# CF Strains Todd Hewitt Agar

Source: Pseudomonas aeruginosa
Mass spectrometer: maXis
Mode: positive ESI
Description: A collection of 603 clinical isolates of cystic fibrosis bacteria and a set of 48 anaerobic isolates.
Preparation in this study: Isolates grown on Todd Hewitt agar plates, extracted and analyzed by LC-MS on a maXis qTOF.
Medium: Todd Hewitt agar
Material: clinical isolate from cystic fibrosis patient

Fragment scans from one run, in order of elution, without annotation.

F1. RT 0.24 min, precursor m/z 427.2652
> 191.126;100
> 164.965;25
> 200.093;17
> 177.107;14
> 140.104;12
> 314.259;11
> 91.001;11
> 217.176;10
> 192.130;10
> 164.075;9
> 359.267;9
> 175.169;9
> 251.118;8
> 218.980;8
> 410.250;8
> 234.019;7
> 252.191;7
> 128.102;7
> 386.158;7
> 182.118;7
> 268.208;7
> 271.117;7
> 220.161;7
> 202.149;7
> 160.082;7
> 326.223;7
> 105.021;7
> 194.067;7

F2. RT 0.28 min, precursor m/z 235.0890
> 110.058;100
> 83.051;27
> 93.034;25
> 82.043;22
> 235.088;17
> 162.081;16
> 121.024;15
> 111.061;15
> 118.074;13
> 154.053;12
> 138.056;12
> 217.082;11
> 81.038;10
> 94.039;9
> 136.020;9
> 69.100;7
> 176.051;7
> 171.070;7
> 92.041;7
> 126.058;7
> 98.048;7
> 125.054;7
> 155.063;7
> 122.046;7
> 163.080;7
> 200.057;6
> 149.051;6
> 109.046;6

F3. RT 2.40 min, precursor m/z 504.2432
> 244.129;100
> 318.128;47
> 233.123;42
> 147.077;40
> 245.132;32
> 279.132;32
> 301.115;31
> 86.094;26
> 188.069;23
> 217.118;23
> 229.149;22
> 157.104;20
> 252.142;17
> 227.108;17
> 136.075;16
> 228.131;16
> 390.159;16
> 234.124;16
> 296.129;16
> 148.079;16
> 182.117;16
> 215.067;16
> 399.206;16
> 112.145;15
> 292.178;15
> 195.016;15
> 241.076;15
> 241.087;15

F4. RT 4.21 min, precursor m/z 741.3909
> 741.391;100
> 229.154;51
> 183.151;17
> 628.313;16
> 244.128;14
> 269.121;14
> 230.156;13
> 440.258;12
> 302.151;12
> 435.187;12
> 725.383;11
> 241.129;10
> 230.112;10
> 233.167;10
> 483.221;10
> 120.081;10
> 485.242;9
> 355.680;9
> 512.273;8
> 472.225;8
> 672.702;8
> 242.969;8
> 498.269;8
> 231.115;8
> 451.654;8
> 245.114;8
> 343.196;8
> 739.377;8

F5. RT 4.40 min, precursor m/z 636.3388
> 413.266;100
> 233.128;62
> 229.152;42
> 261.127;35
> 414.266;35
> 136.074;25
> 227.100;22
> 634.280;21
> 215.137;21
> 233.158;21
> 234.131;19
> 583.821;18
> 196.087;18
> 360.143;18
> 189.017;17
> 573.677;16
> 598.145;16
> 520.727;16
> 233.094;16
> 294.852;16
> 492.170;16
> 359.172;15
> 72.067;15
> 211.135;15
> 503.284;15
> 567.225;15
> 204.814;15
> 224.078;15

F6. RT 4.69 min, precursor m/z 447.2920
> 447.292;100
> 365.959;18
> 148.987;16
> 161.076;14
> 217.131;14
> 364.086;13
> 226.115;13
> 322.121;13
> 241.102;12
> 202.107;12
> 213.087;12
> 281.976;12
> 286.198;12
> 130.980;12
> 203.077;11
> 280.077;11
> 101.069;11
> 348.177;11
> 187.087;11
> 200.032;11
> 339.145;11
> 176.115;11
> 282.190;11
> 295.987;11
> 370.701;11
> 400.110;11
> 146.094;11
> 153.099;10

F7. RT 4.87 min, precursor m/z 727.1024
> 433.073;100
> 503.041;55
> 415.063;44
> 434.074;32
> 459.053;21
> 502.040;21
> 416.064;19
> 504.050;14
> 433.156;12
> 259.154;9
> 435.079;9
> 168.133;8
> 432.070;8
> 446.045;7
> 229.153;7
> 225.066;6
> 287.147;6
> 207.054;6
> 413.068;6
> 431.074;6
> 387.682;6
> 204.891;5
> 254.059;5
> 264.129;5
> 391.740;5
> 460.057;5
> 477.063;5
> 326.104;5

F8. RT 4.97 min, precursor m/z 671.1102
> 347.050;100
> 348.052;15
> 246.001;14
> 349.044;9
> 269.071;3
> 303.058;3

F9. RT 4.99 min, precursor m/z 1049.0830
> 347.049;100
> 726.034;43
> 725.029;29
> 400.967;21
> 349.051;19
> 727.020;15
> 724.021;14
> 743.035;13
> 402.970;12
> 348.050;11
> 622.964;11
> 401.968;8
> 726.124;8
> 169.129;7
> 420.974;7
> 728.056;7
> 374.154;7
> 190.082;6
> 213.101;6
> 404.958;6
> 546.004;6
> 327.060;6
> 325.069;6
> 347.121;6
> 347.985;6
> 354.198;6
> 350.045;6
> 880.872;6

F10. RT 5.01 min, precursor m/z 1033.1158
> 709.055;100
> 710.058;27
> 711.054;24
> 712.061;14
> 385.007;6
> 713.053;6
> 943.997;5
> 710.130;5
> 325.067;5
> 729.577;5
> 386.000;5
> 327.074;4
> 386.990;4
> 569.144;4
> 576.013;4
> 701.570;4
> 1031.547;4
> 385.045;4
> 709.152;4
> 511.303;4
> 577.288;4
> 285.200;4
> 371.015;4
> 708.395;4
> 1000.170;4
> 496.231;4
> 347.044;4
> 729.749;4

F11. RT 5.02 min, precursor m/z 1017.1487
> 369.031;100
> 370.035;13
> 693.079;12
> 371.027;11
> 689.068;10
> 687.072;7
> 688.080;6
> 325.064;5
> 694.082;5
> 690.077;4
> 388.026;4
> 307.952;3
> 183.042;3
> 691.073;3
> 695.070;3
> 387.021;3
> 294.883;3
> 264.753;3
> 370.089;3
> 694.210;3
> 326.737;3
> 594.737;3
> 788.224;3
> 326.058;3
> 885.160;3
> 444.250;3
> 579.295;3
> 296.955;2

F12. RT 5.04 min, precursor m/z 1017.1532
> 369.031;100
> 370.034;16
> 371.025;13
> 325.064;8
> 693.086;8
> 695.110;8
> 689.088;7
> 688.086;5
> 308.022;5
> 319.011;5
> 1014.501;5
> 729.073;5
> 386.842;5
> 692.145;4
> 697.007;4
> 697.070;4
> 325.115;4
> 687.065;4
> 250.278;4
> 609.031;4
> 342.242;4
> 402.958;4
> 426.982;4
> 277.141;4
> 370.094;4
> 956.406;4
> 568.656;3
> 405.040;3

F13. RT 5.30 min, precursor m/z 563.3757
> 563.376;100
> 152.072;12
> 250.136;10
> 227.984;9
> 149.062;9
> 257.056;9
> 418.142;9
> 445.532;9
> 308.992;9
> 533.239;9
> 206.133;9
> 334.977;9
> 242.150;9
> 348.700;9
> 358.106;9
> 263.063;8
> 400.097;8
> 419.135;8
> 191.023;8
> 314.936;8
> 167.090;8
> 322.192;8
> 211.089;8
> 284.036;7
> 123.045;7
> 302.046;7
> 260.112;7
> 542.520;7

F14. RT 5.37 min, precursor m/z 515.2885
> 258.147;100
> 259.151;17
> 292.146;16
> 204.069;13
> 174.061;12
> 333.033;12
> 132.095;11
> 159.066;11
> 260.166;11
> 145.854;11
> 352.112;11
> 59.978;11
> 162.054;11
> 226.976;11
> 321.090;11
> 344.186;11
> 100.076;10
> 173.045;10
> 300.924;10
> 297.976;10
> 151.010;10
> 400.905;10
> 413.016;10
> 170.095;10
> 261.097;10
> 341.311;10
> 123.134;9
> 512.295;9

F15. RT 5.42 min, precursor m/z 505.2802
> 264.134;100
> 266.150;70
> 265.135;26
> 385.142;18
> 433.849;15
> 123.123;14
> 214.942;14
> 403.150;12
> 114.054;12
> 416.190;12
> 351.043;12
> 412.358;12
> 192.000;11
> 371.697;11
> 261.219;11
> 110.095;11
> 279.166;11
> 200.068;11
> 308.186;11
> 94.880;10
> 136.075;10
> 325.003;10
> 341.077;10
> 130.067;10
> 185.922;10
> 360.028;10
> 168.004;10
> 229.189;10

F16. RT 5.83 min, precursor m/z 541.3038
> 282.145;100
> 283.148;28
> 260.164;11
> 280.167;5
> 89.062;3
> 284.155;3
> 331.142;3
> 123.068;3
> 261.165;3
> 284.113;3
> 329.091;3
> 161.091;3
> 258.187;3
> 56.961;3
> 337.102;2
> 521.226;2
> 331.964;2
> 406.077;2
> 81.994;2
> 130.998;2
> 211.060;2
> 285.161;2
> 206.145;2
> 335.174;2
> 414.270;2
> 98.987;2
> 188.820;2
> 242.942;2

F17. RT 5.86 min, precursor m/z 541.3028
> 282.144;100
> 283.147;33
> 280.166;24
> 281.168;14
> 260.162;8
> 284.155;8
> 258.179;6
> 101.057;5
> 211.098;4
> 438.977;4
> 123.079;4
> 217.128;4
> 228.975;4
> 237.072;4
> 110.079;4
> 249.012;4
> 299.186;4
> 123.140;4
> 193.081;3
> 328.107;3
> 523.179;3
> 539.335;3
> 372.061;3
> 539.113;3
> 150.976;3
> 210.051;3
> 278.164;3
> 300.148;3

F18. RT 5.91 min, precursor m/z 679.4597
> 679.456;100
> 419.241;16
> 185.103;15
> 324.038;9
> 479.441;9
> 301.187;9
> 260.155;8
> 270.175;8
> 530.814;8
> 410.983;8
> 298.206;7
> 545.409;7
> 262.165;7
> 357.024;7
> 494.456;7
> 448.066;7
> 206.965;7
> 569.063;7
> 571.270;7
> 639.068;7
> 325.031;7
> 392.204;7
> 149.028;7
> 500.962;7
> 294.002;6
> 371.149;6
> 394.460;6
> 418.228;6

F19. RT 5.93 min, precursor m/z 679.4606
> 679.461;100
> 185.108;33
> 326.029;17
> 418.057;14
> 476.699;13
> 143.073;12
> 225.061;12
> 186.118;11
> 334.933;11
> 444.186;11
> 213.127;10
> 461.996;10
> 527.001;10
> 591.884;10
> 117.091;9
> 131.010;9
> 466.940;9
> 558.152;9
> 206.968;9
> 309.059;9
> 473.112;9
> 585.056;9
> 184.175;9
> 315.081;9
> 562.495;9
> 120.966;9
> 403.217;9
> 435.925;9

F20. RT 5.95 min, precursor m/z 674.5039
> 185.105;100
> 186.108;30
> 117.088;28
> 413.265;23
> 260.168;16
> 304.956;16
> 97.033;14
> 116.069;14
> 324.036;13
> 258.182;13
> 369.263;13
> 164.931;12
> 201.011;12
> 325.051;12
> 264.067;12
> 268.192;12
> 315.088;12
> 497.986;12
> 559.397;12
> 637.401;12
> 252.080;12
> 471.151;12
> 188.962;11
> 233.178;11
> 304.706;11
> 177.911;11
> 492.430;11
> 175.138;11

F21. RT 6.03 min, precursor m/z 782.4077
> 453.188;100
> 454.190;81
> 352.207;50
> 455.196;25
> 353.211;18
> 149.006;14
> 569.661;14
> 524.221;14
> 753.400;14
> 178.100;14
> 131.003;13
> 148.074;13
> 441.259;13
> 594.577;13
> 588.301;13
> 312.107;13
> 395.116;13
> 575.922;13
> 617.963;13
> 673.022;12
> 681.003;12
> 349.785;12
> 523.098;12
> 655.225;12
> 478.863;12
> 497.135;12
> 566.184;12
> 617.217;11

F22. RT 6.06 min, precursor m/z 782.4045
> 453.186;100
> 352.206;51
> 454.196;35
> 554.023;16
> 607.967;15
> 417.176;14
> 166.159;14
> 286.182;13
> 169.013;13
> 303.950;13
> 393.135;12
> 240.133;12
> 453.283;12
> 494.157;12
> 233.088;12
> 454.236;12
> 471.263;12
> 221.083;11
> 715.726;11
> 178.081;11
> 290.005;11
> 387.065;11
> 612.864;11
> 521.839;10
> 668.980;10
> 348.159;10
> 423.318;10
> 513.103;10

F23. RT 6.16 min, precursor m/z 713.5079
> 299.305;100
> 282.277;23
> 300.306;23
> 437.191;12
> 453.168;5
> 436.124;4
> 283.284;4
> 305.973;4
> 301.316;3
> 190.200;3
> 582.303;3
> 211.254;3
> 405.044;3
> 157.122;3
> 378.105;3
> 476.985;3
> 298.176;3
> 123.129;3
> 289.111;3
> 284.291;3
> 449.763;3
> 577.244;3
> 295.689;3
> 619.223;3
> 311.219;3
> 188.916;3
> 297.291;3
> 575.535;3

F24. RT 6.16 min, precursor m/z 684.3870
> 270.184;100
> 271.186;19
> 437.190;16
> 274.178;9
> 271.221;7
> 272.193;6
> 438.191;5
> 273.200;5
> 224.816;4
> 439.192;4
> 268.192;4
> 54.069;4
> 175.067;4
> 280.846;3
> 413.256;3
> 119.085;3
> 405.988;3
> 272.157;3
> 250.926;3
> 272.261;3
> 455.201;3
> 198.097;3
> 75.883;3
> 122.035;3
> 275.181;3
> 437.134;3
> 474.223;3
> 545.088;3

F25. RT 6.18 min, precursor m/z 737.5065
> 323.304;100
> 437.192;51
> 324.307;39
> 737.502;33
> 438.196;31
> 306.277;17
> 439.204;14
> 307.282;10
> 325.311;10
> 453.166;5
> 230.069;5
> 182.125;4
> 369.103;4
> 606.585;4
> 323.262;4
> 581.383;4
> 233.176;4
> 322.756;4
> 267.116;4
> 252.221;3
> 633.206;3
> 326.338;3
> 460.975;3
> 87.043;3
> 181.019;3
> 253.128;3
> 321.237;3
> 377.383;3

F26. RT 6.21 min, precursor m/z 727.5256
> 313.318;100
> 314.325;23
> 296.293;17
> 314.393;14
> 259.035;12
> 199.177;12
> 380.083;11
> 323.313;11
> 507.546;11
> 212.138;10
> 631.791;10
> 86.002;10
> 86.096;10
> 437.194;9
> 582.965;9
> 197.073;9
> 476.815;9
> 139.129;9
> 312.189;9
> 117.088;9
> 124.851;9
> 166.982;8
> 428.254;8
> 488.023;8
> 176.068;8
> 393.954;8
> 467.945;8
> 687.033;8

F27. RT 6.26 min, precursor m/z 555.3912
> 284.200;100
> 272.199;41
> 270.184;26
> 285.202;22
> 288.196;10
> 271.188;7
> 273.204;7
> 159.066;4
> 271.989;3
> 286.206;3
> 160.076;2

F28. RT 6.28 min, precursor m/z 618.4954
> 347.302;100
> 294.180;34
> 348.304;15
> 292.165;13
> 320.187;8
> 295.189;7
> 308.292;5
> 349.308;5
> 272.201;5
> 322.121;4
> 348.348;4
> 376.294;4
> 349.350;4
> 305.139;4
> 312.191;3
> 351.184;3
> 223.973;3
> 347.353;3
> 275.145;3
> 333.287;3
> 345.287;3
> 324.183;3
> 164.977;3
> 332.221;3
> 111.074;3
> 338.954;3
> 553.039;3
> 239.087;3

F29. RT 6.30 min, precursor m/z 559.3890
> 288.195;100
> 272.200;89
> 270.184;32
> 273.204;24
> 289.199;16
> 271.186;10
> 290.197;3
> 274.209;2
> 285.202;2

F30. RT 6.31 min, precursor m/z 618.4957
> 347.302;100
> 348.300;31
> 292.167;30
> 294.182;28
> 295.190;24
> 97.031;18
> 354.022;18
> 142.968;17
> 324.219;17
> 416.271;16
> 288.199;16
> 472.234;15
> 116.080;15
> 111.044;15
> 299.014;14
> 293.121;14
> 320.183;14
> 142.850;13
> 171.140;13
> 236.968;13
> 249.031;13
> 310.190;13
> 161.016;13
> 272.199;13
> 285.103;13
> 285.220;13
> 340.710;13
> 166.156;12
